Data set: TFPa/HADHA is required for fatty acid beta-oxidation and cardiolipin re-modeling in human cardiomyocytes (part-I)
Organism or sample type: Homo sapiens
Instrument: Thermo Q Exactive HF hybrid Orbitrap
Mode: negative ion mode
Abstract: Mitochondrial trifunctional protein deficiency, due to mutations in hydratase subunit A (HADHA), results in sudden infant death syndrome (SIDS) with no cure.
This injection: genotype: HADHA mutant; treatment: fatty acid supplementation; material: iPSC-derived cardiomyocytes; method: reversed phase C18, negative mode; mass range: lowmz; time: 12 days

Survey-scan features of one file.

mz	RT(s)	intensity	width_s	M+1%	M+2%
119.9458	503	2.3e5	7	-	-
212.0556	503	2.1e5	7	-	-
160.9729	503	2.0e5	12	-	-
122.0348	503	1.9e5	8	-	-
116.9713	503	1.7e5	8	-	-
276.9918	503	1.6e5	7	-	-
156.0558	503	1.5e5	5	-	-
223.0199	503	1.3e5	8	-	-
120.0555	504	4.0e5	44	-	-
159.9780	504	2.5e5	13	-	-
698.4725	504	2.1e5	6	94	-
220.0197	504	1.6e5	11	-	-
245.0679	504	1.6e5	3	-	-
212.0934	504	2.9e5	12	-	-
749.4956	504	2.8e5	5	38	-
212.0523	504	1.6e5	10	-	-
215.8989	504	1.4e5	7	-	-
212.0207	505	7.1e5	7	-	-
136.8905	505	4.1e5	6	-	-
749.9974	506	2.2e5	6	-	-
135.8937	506	1.7e5	3	-	-
135.0347	506	1.9e5	43	-	-
212.1301	507	8.3e5	16	-	-
107.0239	507	1.9e5	8	-	-
141.0522	507	1.5e5	11	-	-
139.0060	507	6.4e5	13	-	-
711.4800	508	1.0e6	6	89	-
115.0753	508	1.4e5	14	-	-
116.0242	508	2.1e5	93	-	-
212.0557	510	2.3e5	8	-	-
155.0704	510	1.9e5	14	-	-
171.0666	510	1.3e5	8	-	-
212.0178	510	8.4e5	33	-	-
298.1300	510	3.8e5	12	-	-
726.4941	510	2.5e5	5	-	-
345.1379	510	2.4e5	17	-	-
806.6276	510	1.9e5	9	-	-
256.0830	510	1.7e5	9	-	-
759.6193	510	1.4e5	6	-	-
493.3593	511	2.8e5	15	-	-
777.5937	511	2.8e5	10	60	36
253.2171	511	1.4e5	7	-	-
359.1536	512	2.9e5	11	-	-
620.4642	512	1.9e5	6	-	-
239.0953	512	1.4e5	9	-	-
464.3308	512	7.8e5	12	-	-
820.6432	512	2.9e5	8	-	-
577.4150	512	2.3e5	6	-	-
113.0596	512	1.3e5	2	-	-
383.1747	513	2.3e5	13	20	-
211.2282	513	2.3e5	5	-	-
208.3535	513	1.4e5	6	-	-
215.8960	513	1.4e5	9	-	-
212.0866	513	9.9e5	458	-	-
405.3042	513	1.9e5	20	-	-
819.6406	513	4.6e5	8	-	-
212.1341	514	5.6e5	8	-	-
805.6250	514	2.9e5	13	-	-
739.0009	514	2.7e5	7	-	-
737.6316	514	2.1e5	2	-	-
339.2329	514	1.8e5	8	-	-
114.9351	514	1.8e5	4	-	-
891.6802	514	1.5e5	7	-	-
215.8992	514	1.5e5	16	-	-
821.6428	514	1.5e5	6	-	-
341.1277	514	1.4e5	9	-	-
178.0614	515	1.8e5	8	-	-
687.5708	515	2.5e5	3	40	-
763.5780	515	1.6e5	12	-	-
150.0008	515	1.4e5	5	-	-
738.4993	516	6.4e5	8	-	-
473.2828	516	2.1e5	14	-	-
369.1590	517	1.4e5	13	-	-
737.4959	517	1.3e6	8	82	-
135.8937	517	2.3e5	3	-	-
294.1795	517	1.5e5	13	-	-
106.0399	518	5.1e5	202	-	-
136.8905	518	4.8e5	3	-	-
132.0556	518	3.1e5	162	-	-
297.2436	518	1.6e5	10	-	-
211.2260	518	1.6e5	3	-	-
239.0593	518	1.4e5	4	-	-
212.1334	519	6.6e5	3	12	-
212.0553	519	2.8e5	7	-	-
220.0198	520	2.3e5	10	-	-
145.0508	520	1.5e5	26	-	-
370.2441	520	1.4e5	11	-	-
159.9747	520	1.1e6	14	11	-
158.9381	520	2.2e5	13	-	-
127.0365	520	1.7e5	7	-	-
146.9649	521	8.8e5	8	-	-
119.9458	521	3.0e5	9	-	-
795.5965	521	1.4e5	6	57	-
115.9195	521	1.4e6	13	-	-
694.6729	521	5.9e5	4	47	15
680.6571	521	5.3e5	4	56	15
116.9713	521	2.0e5	9	-	-
116.9197	521	2.0e5	13	-	-
788.5465	521	1.9e5	6	-	-
481.3311	521	1.6e5	5	29	-
395.2658	521	1.3e5	5	-	-
736.6840	522	1.8e5	4	-	-
112.9844	522	8.1e5	23	-	-
102.9308	522	2.4e5	13	-	-
122.0348	523	1.7e5	14	-	-
276.9918	523	1.6e5	12	-	-
116.9273	523	9.7e5	9	-	-
394.2632	523	5.9e5	11	-	-
750.5034	523	3.2e5	5	123	-
209.0041	523	1.9e5	13	-	-
243.9531	523	1.7e5	5	-	-
722.6678	523	1.6e5	3	29	-
279.2330	524	2.2e5	53	-	-
699.4789	524	1.7e5	7	60	-
215.8981	525	1.6e5	20	-	-
263.9500	525	1.7e5	9	-	-
212.0490	525	1.5e5	7	-	-
699.9818	526	1.9e5	4	-	-
134.8935	526	1.1e6	4	-	-
135.8937	526	1.4e5	3	-	-
712.4878	527	5.8e5	6	-	-
114.9351	527	2.4e5	16	-	-
863.6940	529	1.5e6	4	64	23
712.9899	529	5.1e5	6	63	-
820.6434	529	2.5e5	12	-	-
383.1747	529	2.2e5	13	-	-
150.0009	529	1.4e5	12	-	-
910.7032	529	1.3e5	3	-	-
777.5936	529	3.0e5	13	43	14
619.4621	529	2.2e5	9	60	-
806.6276	529	1.9e5	9	-	-
577.4153	529	1.7e5	9	51	-
294.1795	529	1.6e5	6	-	-
212.0152	529	6.0e5	5	-	-
212.0218	529	3.4e5	2	-	-
493.3589	530	2.6e5	13	-	-
211.2267	530	2.1e5	8	-	-
212.9271	530	2.1e5	3	-	-
727.5020	530	1.7e5	2	-	-
341.1279	530	1.4e5	4	-	-
115.0753	530	1.4e5	4	-	-
892.6833	530	1.4e5	6	-	-
891.6808	530	1.3e5	10	-	-
819.6409	531	4.3e5	10	-	-
256.0831	532	1.4e5	8	-	-
727.0007	532	4.5e5	6	-	-
805.6249	532	3.3e5	9	-	-
114.9349	532	1.7e5	2	-	-
208.3507	532	1.6e5	26	-	-
212.1288	533	8.3e5	7	-	-
725.6318	533	1.6e5	4	-	-
369.1590	533	1.5e5	14	-	-
738.5037	533	1.3e6	7	107	-
344.1355	533	1.3e6	19	22	-
464.3308	533	7.8e5	13	-	-
302.0887	533	4.5e5	15	-	-
507.3753	533	3.1e5	13	-	-
763.5779	533	1.7e5	11	-	-
465.3257	533	1.6e5	2	-	-
273.9787	533	1.6e5	9	-	-
339.2329	533	1.6e5	13	-	-
563.3995	533	1.4e5	5	-	-
212.0213	534	5.1e5	4	-	-
135.8937	535	2.0e5	3	-	-
122.0347	535	1.7e5	5	-	-
139.0060	536	7.1e5	24	-	-
118.0399	536	4.5e5	124	8	-
212.0556	536	2.5e5	11	-	-
473.2830	536	1.9e5	13	-	-
136.8906	536	4.6e5	4	-	-
212.0967	536	1.8e5	26	-	-
751.5114	536	1.4e5	3	-	-
212.1284	537	6.4e5	7	-	-
122.0348	537	2.1e5	6	-	-
752.0138	537	1.8e5	2	67	-
270.9750	537	1.7e5	13	-	-
212.9249	538	1.6e5	5	-	-
211.2295	538	1.6e5	15	-	-
218.0061	538	1.4e5	16	-	-
212.0491	538	1.3e5	10	-	-
212.1350	538	3.9e5	4	-	-
115.9195	539	1.4e6	4	-	-
116.9713	539	2.2e5	6	-	-
243.9531	539	2.4e5	12	-	-
481.3312	539	2.3e5	14	-	-
795.5956	540	1.4e5	2	-	-
112.9844	540	9.3e5	15	-	-
129.9746	541	1.4e5	13	-	-
212.1317	542	8.6e5	17	-	-
116.9273	543	1.1e6	7	-	-
394.2632	543	8.2e5	19	23	-
751.5112	543	1.8e5	4	-	-
291.0075	543	1.7e5	8	-	-
262.9764	543	1.6e5	12	-	-
212.0158	545	6.9e5	4	-	-
115.9195	545	1.5e6	6	-	-
139.0060	545	5.8e5	6	-	-
245.0679	546	1.5e5	4	-	-
208.3530	547	1.5e5	17	-	-
788.5461	547	1.5e5	7	-	-
139.0060	547	6.4e5	31	-	-
713.4957	547	5.0e5	4	100	-
403.3068	547	1.4e5	5	-	-
700.4886	547	1.4e5	2	73	-
725.6315	548	8.7e5	5	47	-
715.6024	548	1.6e5	5	-	-
239.0953	548	1.4e5	3	-	-
739.6472	548	1.4e6	5	53	-
134.8935	549	1.3e6	7	-	-
212.9272	549	2.0e5	4	-	-
741.6540	549	1.8e5	5	-	-
726.5039	550	1.1e6	6	102	-
473.2825	550	1.7e5	3	-	-
777.5929	550	1.6e5	2	-	-
212.1285	550	7.2e5	5	-	-
136.8905	550	3.8e5	6	-	-
135.8937	550	1.6e5	5	-	-
212.0524	551	1.4e5	3	-	-
212.1002	551	1.3e5	24	-	-
212.0591	552	3.6e5	12	-	-
345.1375	552	2.0e5	14	-	-
212.0210	553	6.2e5	4	9	-
739.5116	553	2.5e5	8	127	-
212.0967	553	1.4e5	23	-	-
369.1592	553	1.6e5	4	-	-
118.0399	554	3.7e5	8	-	-
122.0348	554	1.6e5	12	-	-
212.0164	554	7.4e5	5	-	-
383.1748	555	1.7e5	5	-	-
212.9275	555	1.5e5	7	-	-
577.4150	555	1.6e5	5	57	-
891.6804	555	1.5e5	5	82	-
115.9195	556	1.3e6	8	-	-
116.9273	556	8.2e5	6	-	-
820.6431	556	3.4e5	7	36	-
493.3593	556	2.0e5	17	-	-
619.4622	556	2.0e5	14	-	-
122.0348	556	1.9e5	30	-	-
861.6781	556	1.9e5	4	-	-
862.6831	556	1.9e5	5	-	-
253.2172	556	1.7e5	17	-	-
933.7288	556	1.7e5	4	60	-
777.5939	556	1.6e5	5	66	-
215.8968	556	1.6e5	16	-	-
203.0228	556	1.4e5	5	-	-
112.9844	557	1.1e6	2	-	-
141.0522	557	2.4e5	22	-	-
158.9382	558	2.0e5	7	-	-
212.0213	559	4.7e5	7	-	-
212.0590	560	3.6e5	11	-	-
220.0197	560	2.4e5	41	-	-
112.9844	560	1.0e6	5	-	-
212.1305	560	8.1e5	14	-	-
370.2441	560	1.7e5	11	-	-
116.9713	561	3.5e5	13	-	-
160.9729	561	3.0e5	65	-	-
481.3310	561	1.8e5	17	45	-
211.2300	562	1.9e5	4	-	-
212.9241	562	1.8e5	3	-	-
212.1279	562	5.7e5	5	-	-
116.9273	563	9.7e5	10	-	-
753.6624	565	1.4e5	4	61	-
701.4957	565	2.1e5	4	84	-
208.3504	565	1.4e5	6	-	-
144.0556	566	2.6e5	7	-	-
788.5465	566	1.3e5	3	-	-
112.9848	567	8.3e5	2	-	-
714.5038	567	2.1e5	6	-	-
134.8935	568	1.7e5	8	-	-
160.9786	568	1.4e5	9	-	-
201.0249	569	5.6e5	250	-	-
727.5112	569	2.3e5	5	111	-
158.9381	569	1.9e5	11	-	-
795.5962	569	1.7e5	3	-	-
715.0058	569	1.4e5	6	-	-
128.0342	569	1.3e5	8	-	-
101.9325	569	8.2e5	10	-	-
116.9197	569	2.3e5	55	-	-
211.2265	569	1.5e5	4	-	-
208.3525	571	1.4e5	13	-	-
135.0348	571	1.7e5	64	-	-
212.1325	572	8.5e5	11	-	-
211.2289	572	1.9e5	4	-	-
215.8968	572	1.6e5	23	-	-
212.0199	572	7.4e5	5	9	-
159.9747	573	1.1e6	54	-	-
156.9801	573	5.1e5	77	-	-
469.2660	573	1.5e5	11	-	-
212.0520	574	1.4e5	4	-	-
112.9844	575	1.1e6	6	-	-
211.2259	575	1.5e5	2	-	-
212.0933	575	2.9e5	11	-	-
114.9351	575	2.4e5	51	-	-
102.9307	575	2.3e5	47	-	-
806.6276	577	1.6e5	7	32	-
341.1278	577	1.5e5	4	-	-
605.4471	578	1.3e5	7	-	-
139.0060	579	5.6e5	11	-	-
112.9844	579	1.1e6	4	-	-
212.1294	579	7.8e5	4	-	-
819.6408	579	5.7e5	33	56	30
358.9950	579	1.7e5	4	-	-
142.0192	579	5.9e5	83	-	-
211.2266	579	1.8e5	7	-	-
767.6782	580	6.1e5	5	54	15
120.0555	580	4.2e5	168	-	-
753.6630	580	3.8e5	4	55	-
805.6251	580	2.8e5	22	-	-
345.1376	580	1.5e5	25	-	-
759.6186	580	1.4e5	2	67	-
212.0173	581	8.0e5	14	-	-
212.9275	581	1.9e5	6	-	-
172.9935	581	1.6e5	6	-	-
212.0142	581	3.5e5	4	-	-
208.3529	581	1.5e5	15	-	-
112.9844	582	1.2e6	10	-	-
821.6431	585	1.8e5	4	-	-
102.9308	585	2.5e5	26	-	-
303.2332	585	1.8e5	4	-	-
128.0342	585	1.5e5	4	-	-
101.9325	586	9.6e5	36	-	-
143.9904	586	2.7e5	18	-	-
358.9950	586	2.0e5	14	-	-
253.2173	586	1.7e5	6	-	-
122.0348	586	1.7e5	6	-	-
620.4658	586	1.6e5	2	-	-
185.9106	586	1.6e5	3	-	-
145.0507	588	1.9e5	3	-	-
112.9844	590	1.3e6	5	-	-
212.1324	590	7.5e5	8	-	-
141.0522	590	3.3e5	24	-	-
939.7234	590	2.0e5	5	53	58
473.2827	590	1.6e5	3	-	-
893.6837	590	1.4e5	2	-	-
139.0060	591	5.5e5	8	-	-
116.9713	591	5.0e5	51	-	-
142.0192	591	5.7e5	10	-	-
578.4175	591	1.3e5	7	-	-
215.8955	592	1.5e5	4	-	-
208.3500	593	1.5e5	12	-	-
605.4474	593	1.4e5	4	-	-
119.9458	593	6.6e5	23	-	-
253.2174	593	2.0e5	4	-	-
672.4166	593	1.4e5	4	-	-
140.9851	593	1.3e5	7	-	-
115.9195	595	1.3e6	6	-	-
243.9531	595	6.7e5	22	-	-
269.2125	595	1.5e5	6	-	-
143.0703	595	1.4e5	3	-	-
185.9106	595	1.4e5	6	-	-
331.2676	595	5.6e5	163	-	-
493.3598	595	2.2e5	10	-	-
391.3189	595	1.9e5	8	-	-
403.3069	595	1.8e5	7	-	-
118.9684	595	1.7e5	21	-	-
294.1796	595	1.6e5	3	-	-
212.0190	595	8.2e5	10	-	-
114.9351	595	2.4e5	14	-	-
215.8987	595	1.6e5	5	-	-
212.0969	595	1.6e5	2	-	-
508.3756	596	1.7e5	4	-	-
115.9195	597	9.7e5	3	-	-
142.0192	597	5.8e5	3	-	-
208.3532	597	1.5e5	12	-	-
212.0967	598	1.4e5	8	-	-
212.9259	599	2.2e5	5	-	-
211.2288	599	2.0e5	5	-	-
934.7300	599	2.2e5	8	-	-
533.4069	599	1.6e5	2	-	-
212.0651	600	1.0e6	179	-	-
112.9844	601	1.5e6	4	-	-
212.0174	601	7.8e5	16	-	-
391.3189	601	1.9e5	4	-	-
578.4175	601	1.9e5	8	-	-
212.1339	601	6.9e5	5	13	-
212.0211	601	6.3e5	5	-	-
185.0815	601	1.6e5	2	-	-
966.7423	601	1.5e5	7	-	-
805.6258	602	1.5e5	3	-	-
171.0664	602	1.4e5	4	-	-
831.6599	602	1.4e5	2	59	-
620.4645	602	1.7e5	4	-	-
965.7383	602	2.3e5	6	-	-
991.7552	602	2.0e5	8	64	58
140.9851	602	1.5e5	5	-	-
112.9844	603	1.3e6	4	-	-
212.1291	603	8.5e5	13	-	-
121.9429	604	2.9e5	24	-	-
144.0267	604	2.5e5	7	-	-
143.9904	605	2.8e5	10	-	-
303.2331	605	1.6e5	6	-	-
212.0523	605	1.4e5	8	-	-
115.9195	605	1.1e6	3	-	-
114.9351	606	2.4e5	10	-	-
215.8964	606	1.4e5	14	-	-
109.0395	610	3.6e5	91	-	-
144.0557	610	2.7e5	110	-	-
114.9351	610	2.2e5	5	-	-
493.3602	610	1.7e5	10	-	-
705.5540	610	1.6e5	5	-	-
